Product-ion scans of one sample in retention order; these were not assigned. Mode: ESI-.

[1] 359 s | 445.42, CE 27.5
[191.01,10] [295.28,4] [313.27,100] [314.26,19]
[331.30,3] [415.31,30] [416.44,10] [427.38,12]
[428.37,5]

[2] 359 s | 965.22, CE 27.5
[534.42,13] [877.15,14] [911.39,24] [925.05,26]
[925.86,14] [934.11,16] [935.01,17] [947.28,26]
[956.17,100] [957.43,11]

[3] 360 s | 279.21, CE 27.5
[259.35,5] [261.19,100] [262.31,12] [279.25,3]

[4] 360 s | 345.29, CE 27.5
[313.22,100] [314.35,22] [331.19,4]

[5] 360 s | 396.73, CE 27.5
[340.28,16] [351.58,28] [352.31,19] [354.99,16]
[367.24,26] [368.31,24] [369.06,100] [377.35,78]
[378.62,58] [394.86,15]

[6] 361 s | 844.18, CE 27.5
[267.38,10] [565.42,9] [697.60,24] [723.49,90]
[724.75,13] [767.40,10] [768.65,8] [780.82,9]
[782.45,100] [792.43,23]

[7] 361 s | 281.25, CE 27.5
[97.02,3] [237.26,7] [260.12,4] [262.27,100]
[263.28,38] [264.31,5] [265.93,5] [281.34,31]

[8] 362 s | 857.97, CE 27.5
[281.26,71] [417.24,86] [575.35,27] [579.34,100]
[597.35,23] [709.42,26] [735.57,39] [736.44,23]
[794.46,90] [795.58,26]

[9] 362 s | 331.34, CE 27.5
[313.28,100] [314.28,24] [331.28,4]

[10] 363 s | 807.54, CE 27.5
[241.05,25] [253.21,14] [255.33,46] [297.04,15]
[391.14,67] [392.30,9] [551.29,22] [553.26,100]
[554.29,23] [571.36,22]

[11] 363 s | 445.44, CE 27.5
[190.97,10] [295.27,5] [313.29,100] [314.26,20]
[331.27,4] [415.33,33] [416.30,11] [427.34,12]
[428.35,5]

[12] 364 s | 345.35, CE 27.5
[313.31,100] [314.28,23] [331.34,5]

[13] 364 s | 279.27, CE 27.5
[234.18,5] [259.25,4] [261.17,100] [262.31,11]

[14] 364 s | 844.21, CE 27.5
[697.55,34] [721.48,5] [722.98,9] [723.59,83]
[766.44,6] [767.32,11] [768.48,5] [780.58,7]
[782.45,100] [792.47,9]

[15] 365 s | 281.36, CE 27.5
[221.14,4] [236.18,6] [237.19,10] [244.43,7]
[248.02,13] [260.11,6] [262.21,48] [263.22,75]
[264.32,19] [281.24,100]

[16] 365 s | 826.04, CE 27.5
[501.34,11] [657.41,8] [662.73,7] [750.16,8]
[762.44,100] [763.46,69] [764.57,8] [765.59,8]
[780.38,21] [781.37,9]

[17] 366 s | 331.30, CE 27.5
[313.28,100] [314.32,22] [331.26,4]

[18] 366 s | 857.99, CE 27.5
[255.27,36] [297.04,29] [303.26,28] [391.21,45]
[553.39,76] [571.39,32] [709.21,33] [780.48,36]
[794.49,100] [795.48,43]

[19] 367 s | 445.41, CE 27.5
[190.99,10] [295.32,5] [313.32,100] [314.28,21]
[331.39,3] [415.33,32] [416.40,11] [427.35,13]
[428.37,5]

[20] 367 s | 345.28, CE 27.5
[313.32,100] [314.32,24] [331.27,5]

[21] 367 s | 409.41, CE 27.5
[335.19,100] [336.35,27] [349.27,3] [352.42,4]
[391.40,13]

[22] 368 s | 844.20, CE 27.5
[697.55,34] [723.52,67] [724.42,12] [766.49,5]
[767.48,9] [780.56,3] [782.53,100]

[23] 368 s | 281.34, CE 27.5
[111.27,6] [195.10,4] [237.28,10] [250.86,10]
[251.97,4] [261.26,5] [262.23,71] [263.28,100]
[264.21,23] [281.27,76]

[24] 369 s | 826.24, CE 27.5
[662.13,8] [662.86,8] [679.31,16] [705.45,42]
[706.52,12] [750.55,15] [762.51,8] [763.72,28]
[764.63,100] [768.45,9]

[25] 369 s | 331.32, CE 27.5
[313.26,100] [314.30,21] [331.29,5]

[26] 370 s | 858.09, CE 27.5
[297.16,30] [552.71,38] [553.35,76] [554.36,36]
[709.55,31] [736.54,35] [780.68,30] [794.48,100]
[795.56,28] [813.14,33]

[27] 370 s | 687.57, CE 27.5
[365.33,100] [366.28,20] [392.78,22] [393.42,37]
[406.30,14] [626.48,46] [627.65,32] [644.29,36]
[645.69,11] [669.45,17]

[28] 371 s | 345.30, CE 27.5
[313.27,100] [314.28,14] [331.27,3]

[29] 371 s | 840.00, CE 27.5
[347.34,11] [508.09,7] [515.91,11] [676.67,100]
[677.58,35] [753.49,23] [754.49,11] [776.49,19]
[806.59,28] [807.62,12]

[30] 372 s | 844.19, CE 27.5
[697.42,31] [723.38,67] [724.40,14] [766.53,3]
[767.45,10] [782.02,9] [782.66,100]

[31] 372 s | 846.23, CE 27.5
[697.42,33] [698.42,15] [723.42,60] [724.46,40]
[725.52,6] [767.46,9] [768.44,4] [782.50,100]
[783.56,43]

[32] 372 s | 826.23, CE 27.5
[661.28,45] [662.46,100] [663.62,17] [679.77,10]
[704.42,11] [705.55,25] [734.57,10] [750.48,22]
[763.16,14] [764.33,87]

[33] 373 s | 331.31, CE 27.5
[313.27,100] [314.27,21] [331.25,4]

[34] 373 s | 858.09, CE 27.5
[241.10,14] [255.28,34] [297.08,15] [303.29,15]
[391.31,73] [552.67,19] [553.38,100] [554.28,17]
[571.37,33] [601.20,32]

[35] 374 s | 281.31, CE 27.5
[113.02,6] [168.81,14] [181.98,10] [223.97,6]
[237.15,34] [253.15,6] [262.22,62] [263.25,85]
[264.18,19] [281.25,100]

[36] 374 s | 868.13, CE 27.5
[704.53,26] [705.46,26] [719.51,41] [720.20,35]
[745.60,28] [747.53,42] [792.53,19] [804.35,100]
[805.37,71] [806.64,99]

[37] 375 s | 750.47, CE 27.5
[259.33,8] [303.27,100] [446.30,5] [464.34,46]

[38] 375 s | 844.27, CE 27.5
[697.49,33] [723.45,63] [724.51,14] [767.45,9]
[782.54,100]

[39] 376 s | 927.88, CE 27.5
[663.27,26] [779.25,55] [780.27,45] [838.07,96]
[853.13,23] [863.67,25] [864.80,28] [884.26,21]
[896.03,100] [896.83,25]

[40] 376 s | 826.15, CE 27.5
[679.43,22] [705.51,37] [706.44,4] [718.78,100]
[719.88,18] [720.93,10] [721.83,3] [764.43,72]
[781.14,5]

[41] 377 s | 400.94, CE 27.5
[294.94,87] [295.97,4] [400.97,100]

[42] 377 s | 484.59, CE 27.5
[401.01,5] [440.96,100] [467.71,5]

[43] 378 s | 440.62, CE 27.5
[335.00,7] [378.39,15] [401.02,100] [402.01,4]

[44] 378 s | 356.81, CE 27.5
[273.62,6] [294.93,100] [310.79,17] [312.12,50]
[312.88,44] [325.16,3] [334.01,5] [338.11,3]

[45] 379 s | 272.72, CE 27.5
[228.94,100]

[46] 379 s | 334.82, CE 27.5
[294.98,100] [296.00,3]

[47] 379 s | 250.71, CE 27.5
[151.92,5] [179.09,16] [188.80,31] [192.92,8]
[205.80,14] [206.75,100] [218.06,7] [221.82,5]
[232.95,37] [235.18,14]

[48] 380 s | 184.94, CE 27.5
[68.94,26] [88.91,73] [90.05,11] [139.52,17]
[140.29,16] [141.05,41] [149.13,12] [165.88,13]
[166.97,100] [185.24,80]

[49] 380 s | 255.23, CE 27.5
[113.06,3] [184.07,4] [210.89,16] [227.13,4]
[236.79,100] [237.50,4] [238.16,8] [239.99,5]
[241.01,4] [255.21,45]

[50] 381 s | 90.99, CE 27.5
[59.02,4] [70.95,8] [88.79,2] [90.93,100]

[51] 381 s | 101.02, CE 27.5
[56.93,34] [101.08,100]

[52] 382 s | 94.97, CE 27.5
[94.89,100]

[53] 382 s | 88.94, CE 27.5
[88.97,100]

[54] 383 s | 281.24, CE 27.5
[234.97,4] [235.74,7] [236.81,100] [237.99,10]
[240.93,13] [250.50,5] [262.22,15] [262.91,53]
[267.67,17] [272.88,8]

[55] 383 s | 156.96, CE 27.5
[95.06,1] [111.11,2] [113.02,6] [125.03,1]
[128.08,1] [138.94,8] [157.02,100]

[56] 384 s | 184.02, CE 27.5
[57.08,13] [88.91,29] [100.71,14] [111.03,11]
[122.97,17] [136.78,16] [138.98,100] [140.01,19]
[165.01,23] [165.89,15]

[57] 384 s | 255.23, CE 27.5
[236.87,100] [246.09,3] [255.02,19]

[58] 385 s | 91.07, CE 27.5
[58.97,7] [70.98,6] [88.96,3] [90.93,100]

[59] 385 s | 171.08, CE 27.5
[111.21,6] [125.15,8] [127.07,27] [128.11,2]
[140.88,5] [143.11,4] [152.32,3] [153.19,15]
[154.20,5] [171.06,100]

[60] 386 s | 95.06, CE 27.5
[64.98,1] [77.04,1] [94.85,100]

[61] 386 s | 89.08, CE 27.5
[87.98,5] [88.97,100]

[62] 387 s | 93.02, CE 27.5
[92.98,100]

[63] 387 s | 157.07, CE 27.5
[84.89,1] [86.94,1] [111.20,2] [112.11,2]
[113.04,7] [124.81,1] [127.79,1] [137.96,1]
[139.05,6] [157.06,100]

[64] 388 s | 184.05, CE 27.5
[68.99,15] [89.01,100] [100.95,27] [138.95,81]
[140.04,22] [140.95,22] [153.26,22] [155.05,30]
[165.08,55] [167.05,22]

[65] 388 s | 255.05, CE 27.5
[236.03,5] [236.90,100] [237.93,4] [245.89,5]
[255.04,18]

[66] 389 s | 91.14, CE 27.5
[58.98,6] [70.93,7] [88.98,4] [90.96,100]

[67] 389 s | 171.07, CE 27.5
[69.21,3] [72.98,3] [78.84,3] [125.08,6]
[127.10,45] [142.95,3] [152.16,7] [153.11,23]
[153.91,6] [171.01,100]

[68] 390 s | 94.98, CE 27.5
[94.84,100]

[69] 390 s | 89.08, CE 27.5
[88.07,6] [88.98,100]

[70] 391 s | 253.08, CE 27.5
[157.94,3] [208.97,15] [233.85,18] [234.85,100]
[235.89,6] [243.18,10] [244.00,4] [252.98,13]

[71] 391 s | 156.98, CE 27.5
[59.09,1] [78.89,1] [110.91,1] [111.97,1]
[113.04,5] [126.93,1] [137.96,1] [138.92,6]
[157.03,100]

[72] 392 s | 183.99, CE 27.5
[68.95,13] [88.93,46] [100.87,20] [121.06,11]
[124.27,15] [138.58,14] [139.19,51] [141.03,11]
[153.06,11] [164.95,100]

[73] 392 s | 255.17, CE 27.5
[236.86,100] [237.94,6] [245.99,9] [247.05,5]
[255.11,16]

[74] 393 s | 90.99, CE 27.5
[59.01,3] [70.98,8] [88.97,4] [90.99,100]

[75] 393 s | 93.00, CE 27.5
[92.95,100]

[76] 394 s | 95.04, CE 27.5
[94.88,100]

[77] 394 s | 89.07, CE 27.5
[88.05,8] [88.94,100]

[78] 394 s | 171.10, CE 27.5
[109.19,4] [125.12,13] [126.43,5] [127.13,24]
[138.08,2] [142.85,4] [151.95,4] [153.17,30]
[154.08,6] [171.21,100]

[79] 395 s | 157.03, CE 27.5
[82.92,2] [84.88,1] [111.96,2] [112.94,9]
[127.04,2] [128.02,1] [128.94,1] [137.83,2]
[138.99,6] [157.01,100]

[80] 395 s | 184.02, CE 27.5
[89.06,58] [108.91,7] [113.08,6] [122.97,6]
[136.32,5] [139.05,100] [140.30,26] [156.14,7]
[165.02,34] [166.05,20]

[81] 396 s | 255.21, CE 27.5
[210.96,6] [235.93,4] [236.95,100] [237.83,5]
[245.84,13] [246.94,16] [255.00,29]

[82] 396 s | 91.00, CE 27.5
[58.91,6] [70.79,9] [89.03,6] [90.93,100]

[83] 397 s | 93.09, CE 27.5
[61.00,1] [92.89,100]

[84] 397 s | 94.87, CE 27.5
[94.38,28] [95.02,100]

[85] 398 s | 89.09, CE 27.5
[58.99,1] [88.86,100]

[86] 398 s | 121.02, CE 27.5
[76.89,3] [92.95,1] [120.91,100]

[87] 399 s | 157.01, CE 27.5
[100.91,2] [111.19,2] [112.41,3] [113.04,6]
[113.85,2] [117.01,1] [138.95,6] [157.07,100]

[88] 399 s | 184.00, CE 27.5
[88.90,39] [92.12,13] [96.08,11] [101.01,14]
[108.93,11] [122.94,22] [139.13,74] [141.10,18]
[155.09,12] [164.96,100]

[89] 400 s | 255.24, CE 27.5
[235.97,15] [236.98,100] [238.10,10] [245.48,10]
[246.98,13] [254.92,30]

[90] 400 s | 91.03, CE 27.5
[59.01,4] [70.93,10] [88.95,3] [90.90,100]

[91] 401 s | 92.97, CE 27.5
[73.05,1] [92.97,100]

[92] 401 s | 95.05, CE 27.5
[94.92,100]

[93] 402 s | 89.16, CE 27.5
[87.86,4] [88.93,100]

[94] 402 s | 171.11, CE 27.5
[109.21,1] [110.95,2] [125.18,2] [125.98,3]
[127.07,21] [128.04,2] [139.20,3] [153.10,13]
[154.14,4] [171.07,100]

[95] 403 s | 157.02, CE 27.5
[100.92,1] [113.05,10] [113.73,1] [125.02,1]
[128.08,1] [136.83,1] [138.00,1] [139.00,7]
[140.10,1] [157.05,100]

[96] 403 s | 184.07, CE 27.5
[88.99,92] [96.72,9] [125.10,14] [138.92,100]
[139.95,30] [141.15,21] [147.02,10] [153.03,14]
[165.00,42] [165.92,25]

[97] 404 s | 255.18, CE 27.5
[236.06,18] [236.84,100] [237.88,7] [240.96,5]
[247.18,4] [255.06,13]

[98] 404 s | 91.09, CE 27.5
[58.97,7] [70.97,7] [89.02,4] [90.94,100]

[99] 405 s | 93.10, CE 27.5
[92.10,3] [93.03,100]

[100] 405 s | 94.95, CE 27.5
[94.08,12] [94.88,100]

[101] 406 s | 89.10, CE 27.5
[59.05,1] [71.00,1] [88.95,100]

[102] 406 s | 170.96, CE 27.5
[60.63,1] [76.69,2] [79.05,1] [124.81,5]
[126.22,6] [127.02,21] [141.20,1] [151.99,2]
[153.10,12] [170.97,100]

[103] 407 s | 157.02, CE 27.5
[98.97,1] [100.88,1] [101.94,1] [110.96,2]
[112.01,2] [113.09,8] [126.85,1] [138.92,9]
[157.15,100]

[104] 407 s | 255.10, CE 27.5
[177.02,4] [197.02,6] [210.98,11] [235.90,16]
[236.86,100] [237.69,14] [245.96,25] [246.74,13]
[255.07,28]

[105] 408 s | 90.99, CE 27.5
[59.01,6] [71.01,9] [88.89,6] [90.89,100]

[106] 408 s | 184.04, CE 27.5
[57.01,16] [89.05,83] [91.89,13] [96.95,8]
[139.02,100] [140.00,36] [140.92,12] [147.36,11]
[154.91,8] [165.03,31]

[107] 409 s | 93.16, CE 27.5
[92.33,7] [92.97,100]

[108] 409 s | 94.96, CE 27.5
[93.82,8] [94.87,100]

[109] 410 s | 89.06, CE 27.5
[70.95,1] [88.97,100]

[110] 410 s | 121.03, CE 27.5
[76.97,3] [120.86,100]

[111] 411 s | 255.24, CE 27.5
[235.85,7] [236.88,100] [237.92,10] [240.03,3]
[242.10,6] [246.19,7] [255.05,40]

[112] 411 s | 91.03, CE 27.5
[58.89,7] [70.92,10] [88.88,5] [91.01,100]

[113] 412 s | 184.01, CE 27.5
[68.96,29] [88.82,51] [95.88,12] [98.03,12]
[111.11,15] [139.05,100] [140.06,23] [155.09,18]
[165.00,96] [166.00,33]

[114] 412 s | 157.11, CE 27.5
[95.01,1] [110.98,1] [112.98,6] [125.97,1]
[127.98,1] [138.95,7] [148.41,1] [156.97,100]

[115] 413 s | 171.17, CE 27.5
[125.22,5] [126.28,3] [127.08,23] [140.05,3]
[142.19,2] [143.11,3] [153.01,20] [153.99,8]
[163.07,2] [171.03,100]

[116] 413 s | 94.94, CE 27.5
[94.15,12] [94.84,100]

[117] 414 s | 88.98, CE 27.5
[88.04,6] [89.01,100]

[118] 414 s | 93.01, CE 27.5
[92.86,100]

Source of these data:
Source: Rattus norvegicus
Acquired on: Thermo Q Exactive Orbitrap
Study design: Study of cerebral metabolite pools in rat brain after acute cocaine injection and after withdrawal following repeated cocaine, compared with controls.
Material: brain tissue
Method: negative mode, reversed phase C18-PFP
This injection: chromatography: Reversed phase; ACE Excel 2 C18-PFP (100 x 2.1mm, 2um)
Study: Cocaine administration and withdrawal
